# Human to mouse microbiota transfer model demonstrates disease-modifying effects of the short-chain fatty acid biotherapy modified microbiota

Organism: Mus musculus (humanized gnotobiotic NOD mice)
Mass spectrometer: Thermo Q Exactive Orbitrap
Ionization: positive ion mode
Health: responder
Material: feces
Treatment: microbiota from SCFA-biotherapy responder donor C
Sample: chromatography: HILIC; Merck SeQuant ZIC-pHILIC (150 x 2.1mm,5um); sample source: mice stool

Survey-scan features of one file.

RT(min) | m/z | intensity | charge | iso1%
13.56 | 296.1608 | 3.6e6 | 1 | 15
13.56 | 325.1760 | 2.9e6 | - | -
13.58 | 247.1293 | 4.2e6 | - | -
13.58 | 275.1607 | 3.1e6 | - | -
13.58 | 172.1199 | 2.0e6 | - | -
13.58 | 308.1200 | 1.4e6 | - | -
13.58 | 211.0585 | 1.2e6 | - | -
13.58 | 145.1088 | 1.1e6 | - | -
13.58 | 375.1767 | 1.1e6 | - | -
13.58 | 399.1385 | 9.4e5 | - | -
13.58 | 335.1448 | 9.2e5 | - | -
13.59 | 364.1989 | 4.4e6 | - | -
13.59 | 407.1664 | 2.6e6 | 1 | 21
13.59 | 361.1730 | 1.3e6 | - | -
13.59 | 326.1317 | 1.2e6 | - | -
13.59 | 324.1889 | 1.0e6 | - | -
13.61 | 397.2450 | 1.0e6 | - | -
13.62 | 377.1552 | 1.8e6 | - | -
13.62 | 315.1147 | 1.6e6 | - | -
13.62 | 346.1975 | 1.4e6 | - | -
13.62 | 353.1464 | 1.3e6 | - | -
13.64 | 118.0865 | 2.5e6 | - | -
13.66 | 271.1289 | 3.0e6 | - | -
13.66 | 384.2128 | 1.2e6 | - | -
13.66 | 254.0777 | 1.2e6 | - | -
13.67 | 248.1246 | 2.0e6 | - | -
13.67 | 168.0922 | 1.7e6 | - | -
13.67 | 344.1550 | 1.2e6 | - | -
13.67 | 378.1766 | 1.0e6 | - | -
13.69 | 274.1042 | 4.2e6 | - | -
13.69 | 95.0602 | 1.8e6 | - | -
13.69 | 360.0707 | 1.7e6 | - | -
13.69 | 326.1718 | 1.3e6 | - | -
13.69 | 212.0415 | 1.2e6 | - | -
13.69 | 335.1614 | 1.2e6 | - | -
13.69 | 430.1844 | 1.1e6 | - | -
13.70 | 240.0979 | 2.2e6 | - | -
13.70 | 169.0742 | 2.1e6 | - | -
13.70 | 332.5623 | 1.4e6 | - | -
13.70 | 458.1887 | 1.1e6 | - | -
13.73 | 164.0923 | 3.8e6 | - | -
13.73 | 288.1215 | 1.7e6 | - | -
13.73 | 284.1442 | 1.6e6 | - | -
13.73 | 276.1570 | 1.3e6 | - | -
13.73 | 370.0529 | 1.2e6 | - | -
13.75 | 150.0765 | 2.6e6 | - | -
13.75 | 664.1176 | 2.0e6 | - | -
13.75 | 294.1818 | 1.0e6 | - | -
13.76 | 135.0556 | 3.5e6 | - | -
13.76 | 132.0659 | 2.8e6 | - | -
13.76 | 122.0239 | 2.6e6 | - | -
13.76 | 341.1838 | 1.2e6 | - | -
13.76 | 398.2029 | 1.0e6 | - | -
13.78 | 112.0395 | 2.0e6 | - | -
13.78 | 218.1142 | 1.5e6 | - | -
13.78 | 252.0974 | 1.3e6 | - | -
13.79 | 184.0723 | 1.6e6 | - | -
13.79 | 168.1025 | 1.6e6 | - | -
13.79 | 277.1039 | 1.3e6 | - | -
13.79 | 168.0573 | 1.1e6 | - | -
13.79 | 383.2293 | 9.5e5 | - | -
13.81 | 231.1456 | 1.6e6 | - | -
13.82 | 383.1204 | 9.8e5 | - | -
13.84 | 205.1189 | 5.2e6 | 1 | 10
13.84 | 351.2284 | 9.4e5 | - | -
13.84 | 314.1366 | 9.2e5 | - | -
13.85 | 187.1084 | 1.7e6 | - | -
13.87 | 90.0551 | 3.3e6 | - | -
13.87 | 121.0687 | 1.2e6 | - | -
13.88 | 294.1060 | 1.2e6 | - | -
13.88 | 476.2357 | 9.3e5 | - | -
13.90 | 417.1992 | 3.6e6 | - | -
13.90 | 148.0972 | 3.1e6 | - | -
13.90 | 227.1397 | 1.9e6 | - | -
13.90 | 132.1022 | 1.5e6 | - | -
13.90 | 215.0752 | 1.0e6 | - | -
13.90 | 227.1026 | 9.7e5 | - | -
13.91 | 316.1507 | 4.2e6 | - | -
13.91 | 173.0927 | 2.0e6 | - | -
13.91 | 274.1883 | 1.6e6 | - | -
13.91 | 403.1946 | 1.3e6 | - | -
13.91 | 329.1316 | 1.3e6 | - | -
13.93 | 230.1140 | 4.3e6 | 1 | 10
13.93 | 191.1033 | 1.6e6 | - | -
13.93 | 217.6166 | 1.2e6 | - | -
13.95 | 205.0691 | 1.5e6 | - | -
13.95 | 308.1545 | 1.1e6 | - | -
13.95 | 260.0770 | 1.1e6 | - | -
13.95 | 300.1922 | 9.1e5 | - | -
13.96 | 322.1767 | 4.0e6 | - | -
13.96 | 313.1762 | 2.5e6 | - | -
13.96 | 283.1645 | 1.7e6 | - | -
13.96 | 312.1557 | 1.2e6 | - | -
13.96 | 229.0823 | 1.2e6 | - | -
13.96 | 178.1079 | 1.1e6 | - | -
13.98 | 226.0828 | 2.8e6 | - | -
13.98 | 286.1765 | 1.9e6 | - | -
13.99 | 244.1298 | 3.6e6 | - | -
13.99 | 278.0641 | 2.9e6 | - | -
13.99 | 250.1293 | 2.3e6 | - | -
13.99 | 162.1130 | 2.1e6 | - | -
13.99 | 204.0984 | 1.7e6 | - | -
13.99 | 218.1029 | 1.6e6 | - | -
13.99 | 387.1886 | 1.3e6 | - | -
13.99 | 369.1883 | 1.1e6 | - | -
13.99 | 325.1391 | 1.1e6 | - | -
14.01 | 238.0717 | 4.8e6 | - | -
14.01 | 258.1334 | 2.5e6 | - | -
14.01 | 246.1818 | 1.4e6 | - | -
14.01 | 416.2146 | 1.2e6 | - | -
14.04 | 434.2257 | 1.7e6 | - | -
14.04 | 261.1448 | 1.5e6 | - | -
14.04 | 271.1419 | 1.4e6 | - | -
14.04 | 319.1625 | 1.0e6 | - | -
14.05 | 373.1730 | 2.9e6 | 1 | 22
14.05 | 208.6113 | 2.1e6 | 2 | 29
14.05 | 284.1607 | 1.0e6 | - | -
14.05 | 238.0924 | 9.6e5 | - | -
14.05 | 329.2553 | 9.6e5 | - | -
14.05 | 292.1657 | 9.2e5 | - | -
14.07 | 192.0662 | 4.9e6 | - | -
14.07 | 188.1036 | 1.1e6 | - | -
14.07 | 390.2006 | 1.1e6 | - | -
14.08 | 234.0979 | 3.6e6 | 1 | 12
14.08 | 246.1089 | 1.9e6 | - | -
14.10 | 178.0716 | 1.9e6 | - | -
14.10 | 393.1510 | 1.3e6 | - | -
14.11 | 236.1135 | 2.3e6 | - | -
14.13 | 209.0928 | 3.5e6 | - | -
14.13 | 215.0534 | 2.2e6 | - | -
14.13 | 228.1083 | 1.0e6 | - | -
14.14 | 193.0704 | 1.1e6 | - | -
14.14 | 474.1744 | 9.8e5 | - | -
14.16 | 210.0977 | 2.8e6 | - | -
14.16 | 233.0640 | 2.0e6 | - | -
14.17 | 406.2193 | 1.6e6 | 1 | 23
14.19 | 276.1927 | 2.6e6 | - | -
14.19 | 327.1549 | 1.0e6 | - | -
14.21 | 223.0927 | 1.1e6 | - | -
14.21 | 278.0876 | 1.1e6 | - | -
14.22 | 290.1358 | 2.8e6 | 1 | 19
14.22 | 313.1381 | 1.3e6 | - | -
14.22 | 219.1345 | 1.1e6 | - | -
14.24 | 232.0823 | 2.9e6 | - | -
14.25 | 343.1493 | 1.3e6 | - | -
14.25 | 254.0645 | 1.2e6 | - | -
14.25 | 296.1974 | 9.9e5 | - | -
14.27 | 233.1137 | 1.9e6 | - | -
14.27 | 278.1506 | 1.7e6 | - | -
14.27 | 154.0979 | 1.4e6 | - | -
14.27 | 394.2097 | 1.4e6 | 1 | 43
14.27 | 241.1189 | 1.3e6 | - | -
14.27 | 386.1925 | 1.3e6 | - | -
14.27 | 254.1504 | 1.1e6 | - | -
14.28 | 174.0878 | 3.1e6 | - | -
14.28 | 403.1351 | 1.6e6 | - | -
14.30 | 220.0822 | 2.9e6 | - | -
14.30 | 321.1297 | 2.2e6 | - | -
14.30 | 273.1083 | 2.0e6 | - | -
14.30 | 401.1671 | 1.1e6 | - | -
14.30 | 355.1641 | 9.8e5 | - | -
14.31 | 285.1577 | 1.8e6 | - | -
14.31 | 426.1996 | 1.6e6 | - | -
14.33 | 271.1287 | 2.3e6 | - | -
14.33 | 202.0715 | 1.7e6 | - | -
14.33 | 190.1192 | 1.7e6 | - | -
14.33 | 148.0731 | 1.1e6 | - | -
14.34 | 311.1605 | 2.9e6 | - | -
14.34 | 88.0394 | 2.8e6 | - | -
14.34 | 302.1706 | 1.8e6 | - | -
14.34 | 148.0402 | 1.0e6 | - | -
14.34 | 430.1839 | 1.0e6 | - | -
14.36 | 379.1833 | 3.3e6 | - | -
14.36 | 384.2129 | 2.4e6 | 1 | 28
14.36 | 295.1140 | 1.5e6 | - | -
14.36 | 287.1721 | 1.4e6 | - | -
14.36 | 148.0811 | 1.0e6 | - | -
14.36 | 148.0487 | 1.0e6 | - | -
14.37 | 333.1646 | 1.2e6 | - | -
14.37 | 415.1726 | 9.7e5 | - | -
14.39 | 255.0980 | 1.1e6 | - | -
14.39 | 370.1720 | 1.1e6 | - | -
14.39 | 371.1812 | 9.4e5 | - | -
14.40 | 256.0934 | 4.9e6 | - | -
14.42 | 352.1869 | 1.6e6 | - | -
14.42 | 181.0499 | 1.6e6 | - | -
14.42 | 259.0815 | 1.3e6 | - | -
14.42 | 466.2300 | 1.1e6 | - | -
14.42 | 277.1496 | 9.2e5 | - | -
14.43 | 249.1452 | 2.2e6 | - | -
14.43 | 198.0439 | 1.5e6 | - | -
14.45 | 172.0609 | 3.8e6 | - | -
14.45 | 332.1612 | 2.4e6 | - | -
14.45 | 398.2041 | 1.4e6 | - | -
14.46 | 236.1862 | 2.7e6 | - | -
14.46 | 329.1708 | 2.7e6 | 1 | 31
14.46 | 279.1556 | 2.4e6 | - | -
14.46 | 308.1539 | 2.3e6 | 1 | 22
14.46 | 365.1822 | 1.7e6 | - | -
14.46 | 408.1142 | 1.6e6 | - | -
14.46 | 324.1552 | 1.6e6 | - | -
14.46 | 144.0658 | 1.5e6 | - | -
14.46 | 341.1705 | 1.3e6 | - | -
14.46 | 391.0871 | 1.0e6 | - | -
14.46 | 240.0483 | 9.9e5 | - | -
14.46 | 112.0871 | 9.4e5 | - | -
14.48 | 204.1348 | 1.1e6 | - | -
14.48 | 361.1731 | 1.0e6 | - | -
14.49 | 125.0762 | 4.8e6 | - | -
14.51 | 161.0924 | 2.2e6 | - | -
14.51 | 300.1305 | 1.1e6 | - | -
14.51 | 266.0963 | 1.0e6 | - | -
14.53 | 356.1816 | 4.8e6 | 1 | 22
14.53 | 251.1121 | 2.4e6 | - | -
14.53 | 244.0932 | 1.1e6 | - | -
14.53 | 312.1560 | 1.1e6 | - | -
14.54 | 228.0983 | 2.0e6 | - | -
14.54 | 262.0923 | 1.2e6 | - | -
14.54 | 313.1150 | 1.1e6 | - | -
14.56 | 90.0550 | 3.6e6 | - | -
14.56 | 110.0714 | 2.6e6 | - | -
14.56 | 286.1764 | 2.3e6 | - | -
14.56 | 386.1473 | 1.2e6 | - | -
14.56 | 293.1711 | 1.1e6 | - | -
14.56 | 296.0994 | 1.0e6 | - | -
14.57 | 256.0819 | 5.0e6 | - | -
14.57 | 355.1865 | 1.1e6 | - | -
14.57 | 178.0591 | 1.0e6 | - | -
14.59 | 165.0885 | 2.8e6 | - | -
14.59 | 133.0741 | 2.1e6 | - | -
14.60 | 208.0722 | 2.6e6 | - | -
14.60 | 421.1460 | 1.6e6 | - | -
14.60 | 504.2207 | 1.1e6 | - | -
14.60 | 402.2502 | 1.0e6 | - | -
14.62 | 253.1188 | 2.9e6 | 1 | 29
14.62 | 303.1196 | 1.7e6 | - | -
14.62 | 431.1663 | 1.6e6 | - | -
14.62 | 448.1934 | 1.3e6 | - | -
14.62 | 272.1122 | 1.1e6 | - | -
14.62 | 166.0868 | 9.5e5 | - | -
14.63 | 178.1079 | 2.2e6 | - | -
14.63 | 427.1825 | 1.7e6 | 1 | 41
14.63 | 216.0983 | 1.5e6 | - | -
14.63 | 280.1033 | 1.4e6 | - | -
14.65 | 132.0943 | 1.5e6 | - | -
14.65 | 343.1982 | 9.7e5 | - | -
14.66 | 244.0800 | 1.8e6 | - | -
14.66 | 425.2399 | 1.8e6 | - | -
14.66 | 453.2082 | 1.3e6 | - | -
14.68 | 97.9915 | 1.8e6 | - | -
14.68 | 231.1176 | 1.4e6 | - | -
14.68 | 250.0925 | 1.3e6 | - | -
14.68 | 385.1240 | 1.2e6 | - | -
14.69 | 303.1379 | 1.7e6 | - | -
14.69 | 241.1299 | 1.5e6 | - | -
14.69 | 196.0821 | 1.0e6 | - | -
14.71 | 134.0814 | 4.3e6 | - | -
14.71 | 236.0769 | 1.1e6 | - | -
14.72 | 257.1134 | 2.0e6 | - | -
14.72 | 194.1030 | 1.2e6 | - | -
14.74 | 298.1765 | 2.6e6 | - | -
14.75 | 211.1081 | 1.4e6 | - | -
14.77 | 396.1889 | 1.7e6 | - | -
14.77 | 282.1569 | 1.6e6 | - | -
14.78 | 94.0622 | 4.1e6 | - | -
14.78 | 410.1657 | 1.6e6 | - | -
14.78 | 289.1518 | 1.6e6 | - | -
14.78 | 373.1597 | 1.1e6 | - | -
14.78 | 362.1682 | 1.0e6 | - | -
14.80 | 270.1191 | 3.4e6 | - | -
14.80 | 400.2108 | 1.1e6 | - | -
14.80 | 529.2631 | 9.1e5 | - | -
14.81 | 259.1404 | 3.5e6 | - | -
14.81 | 314.1352 | 1.9e6 | - | -
14.81 | 229.1192 | 1.5e6 | - | -
14.81 | 432.1720 | 9.3e5 | - | -
14.83 | 274.1401 | 4.4e6 | 1 | 11
14.83 | 315.1543 | 1.8e6 | - | -
14.83 | 148.0386 | 1.5e6 | - | -
14.84 | 218.1139 | 1.6e6 | - | -
14.84 | 148.0513 | 1.5e6 | - | -
14.84 | 332.1292 | 1.2e6 | - | -
14.86 | 247.0929 | 2.8e6 | - | -
14.86 | 267.0980 | 1.5e6 | - | -
14.86 | 400.2179 | 1.1e6 | - | -
14.86 | 442.1466 | 9.3e5 | - | -
14.88 | 206.1028 | 2.4e6 | - | -
14.88 | 367.2229 | 1.5e6 | - | -
14.89 | 154.0746 | 4.7e6 | - | -
14.89 | 170.0429 | 2.2e6 | - | -
14.89 | 303.0685 | 1.2e6 | - | -
14.89 | 149.0582 | 9.6e5 | - | -
14.91 | 306.1184 | 4.1e6 | - | -
14.91 | 112.0506 | 2.8e6 | - | -
14.91 | 287.1361 | 2.5e6 | - | -
14.91 | 358.1692 | 1.3e6 | - | -
14.92 | 102.0551 | 4.0e6 | - | -
14.92 | 280.1398 | 2.3e6 | - | -
14.92 | 337.1608 | 1.8e6 | - | -
14.92 | 132.1022 | 1.0e6 | - | -
14.92 | 330.0466 | 9.1e5 | - | -
14.94 | 226.0827 | 3.4e6 | - | -
14.94 | 176.1036 | 1.2e6 | - | -
14.95 | 375.1875 | 1.0e6 | - | -
14.97 | 316.1872 | 1.8e6 | - | -
14.97 | 160.1084 | 1.5e6 | - | -
14.97 | 158.0452 | 1.1e6 | - | -
14.98 | 176.0558 | 3.3e6 | - | -
14.98 | 310.1137 | 2.0e6 | - | -
14.98 | 148.0732 | 1.8e6 | - | -
15.00 | 282.1088 | 2.7e6 | - | -
15.01 | 188.0559 | 4.9e6 | - | -
15.01 | 346.1345 | 2.6e6 | - | -
15.01 | 142.0503 | 1.2e6 | - | -
15.03 | 206.0454 | 3.2e6 | - | -
15.03 | 283.1289 | 2.0e6 | - | -
15.03 | 219.0981 | 1.4e6 | - | -
15.03 | 369.2137 | 1.2e6 | - | -
15.03 | 228.0514 | 1.2e6 | - | -
15.03 | 391.1826 | 1.0e6 | - | -
15.03 | 114.0552 | 9.4e5 | - | -
15.04 | 132.0658 | 3.1e6 | - | -
15.04 | 404.1556 | 1.3e6 | - | -
15.04 | 432.2460 | 1.3e6 | - | -
15.04 | 264.0483 | 1.2e6 | - | -
15.07 | 136.0640 | 3.8e6 | - | -
15.07 | 146.0926 | 3.2e6 | - | -
15.07 | 169.0588 | 2.0e6 | - | -
15.07 | 236.1245 | 2.0e6 | - | -
15.07 | 256.1180 | 9.6e5 | - | -
15.09 | 240.1348 | 2.3e6 | - | -
15.09 | 264.1084 | 2.1e6 | - | -
15.09 | 295.1387 | 2.0e6 | - | -
15.09 | 332.1820 | 1.8e6 | - | -
15.09 | 466.2304 | 1.2e6 | - | -
15.09 | 273.1070 | 1.0e6 | - | -
15.09 | 206.0665 | 9.4e5 | - | -
15.09 | 147.0560 | 9.2e5 | - | -
15.10 | 334.1607 | 2.4e6 | - | -
15.10 | 533.2940 | 9.2e5 | - | -
15.12 | 120.0658 | 4.4e6 | - | -
15.12 | 406.1321 | 2.0e6 | 1 | 23
15.12 | 241.0825 | 1.9e6 | - | -
15.12 | 285.1442 | 1.7e6 | - | -
15.12 | 293.1348 | 1.6e6 | - | -
15.12 | 147.0855 | 1.4e6 | - | -
15.12 | 359.1571 | 1.4e6 | - | -
15.12 | 373.1732 | 1.4e6 | - | -
15.13 | 416.2154 | 2.5e6 | - | -
15.13 | 288.1200 | 1.5e6 | - | -
15.13 | 401.1929 | 1.0e6 | - | -
15.13 | 259.0929 | 1.0e6 | - | -
15.13 | 355.0120 | 9.9e5 | - | -
15.13 | 429.2463 | 9.4e5 | - | -
15.15 | 398.2041 | 1.4e6 | - | -
15.16 | 342.1262 | 1.8e6 | - | -
15.16 | 244.2025 | 1.3e6 | - | -
15.16 | 250.0824 | 9.9e5 | - | -
15.18 | 97.0286 | 1.0e6 | - | -
15.18 | 249.1085 | 9.4e5 | - | -
15.21 | 118.0770 | 1.9e6 | - | -
15.21 | 123.0555 | 1.7e6 | - | -
15.21 | 333.1650 | 1.2e6 | - | -
15.23 | 384.1504 | 2.6e6 | - | -
15.23 | 371.2294 | 1.8e6 | - | -
15.23 | 313.1395 | 1.4e6 | - | -
15.23 | 254.1505 | 1.1e6 | - | -
15.23 | 470.1872 | 9.2e5 | - | -
15.24 | 88.0395 | 1.3e6 | - | -
15.24 | 97.0283 | 1.1e6 | - | -
15.24 | 192.0872 | 9.3e5 | - | -
15.26 | 323.1326 | 1.1e6 | - | -
15.27 | 139.0556 | 2.0e6 | - | -
15.27 | 376.1840 | 1.5e6 | - | -
15.29 | 307.1503 | 4.7e6 | - | -
15.29 | 118.0950 | 3.4e6 | - | -
15.29 | 118.0999 | 3.2e6 | - | -
15.29 | 174.0878 | 3.1e6 | - | -
15.29 | 332.1286 | 1.3e6 | - | -
15.29 | 354.2028 | 9.3e5 | - | -
15.30 | 245.1137 | 2.8e6 | - | -
15.30 | 291.1550 | 1.8e6 | - | -
15.30 | 90.0551 | 1.7e6 | - | -
15.30 | 101.0792 | 1.6e6 | - | -
15.30 | 116.0344 | 1.3e6 | - | -
15.30 | 386.2037 | 1.2e6 | - | -
15.30 | 132.0771 | 1.2e6 | - | -
15.32 | 118.1215 | 1.3e6 | - | -
15.32 | 247.1656 | 1.3e6 | - | -
15.32 | 344.2548 | 1.1e6 | - | -
15.32 | 339.1067 | 9.5e5 | - | -
15.33 | 275.1360 | 1.6e6 | - | -
15.33 | 315.1783 | 1.5e6 | - | -
15.35 | 232.0456 | 2.3e6 | - | -
15.35 | 267.1132 | 1.2e6 | - | -
15.36 | 119.0837 | 2.2e6 | - | -
15.36 | 130.1593 | 2.1e6 | - | -
15.36 | 501.2296 | 1.9e6 | - | -
15.36 | 298.1501 | 1.5e6 | - | -
15.36 | 493.2818 | 1.2e6 | - | -
